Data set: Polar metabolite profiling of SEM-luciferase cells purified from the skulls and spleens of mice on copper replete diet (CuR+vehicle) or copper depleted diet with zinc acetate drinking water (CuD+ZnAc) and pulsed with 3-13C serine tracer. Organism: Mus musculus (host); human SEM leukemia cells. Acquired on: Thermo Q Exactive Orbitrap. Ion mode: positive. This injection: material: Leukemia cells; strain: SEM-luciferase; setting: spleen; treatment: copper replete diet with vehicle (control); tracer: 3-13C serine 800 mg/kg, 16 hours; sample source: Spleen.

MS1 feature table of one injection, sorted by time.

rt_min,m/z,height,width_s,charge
15.99,710.331,2.5e5,41,-
15.99,828.058,2.3e5,8,-
15.99,109.101,1.7e5,106,-
15.99,330.250,1.5e5,84,-
15.99,779.580,1.4e5,9,-
16.07,798.967,1.4e5,32,-
16.09,617.914,1.9e5,19,-
16.11,289.239,3.1e5,83,-
16.11,119.085,2.7e5,40,-
16.13,340.196,1.2e5,88,-
16.15,274.249,1.0e5,86,-
16.17,258.102,9.4e5,14,-
16.17,316.271,1.1e5,90,-
16.19,436.317,2.0e5,90,-
16.21,399.373,1.2e5,86,-
16.23,339.329,4.7e5,131,-
16.23,710.188,3.4e5,45,-
16.23,296.034,3.0e5,86,-
16.23,119.085,2.7e5,12,-
16.23,230.170,1.3e5,112,-
16.25,273.246,5.6e5,86,-
16.25,324.203,3.9e5,93,-
16.25,383.380,2.4e5,67,-
16.25,714.693,1.7e5,7,-
16.25,328.096,1.1e5,158,-
16.27,339.248,1.8e5,83,-
16.27,217.188,1.2e5,87,-
16.27,238.176,1.1e5,75,-
16.28,710.476,1.6e5,29,-
16.32,194.084,1.6e5,100,-
16.38,621.536,1.6e5,34,-
16.38,714.526,1.3e5,7,-
16.46,119.085,2.4e5,6,-
16.74,714.693,1.1e5,15,-
16.83,374.884,1.6e5,104,-
16.95,709.615,1.0e5,32,-
17.07,179.035,1.8e5,34,-
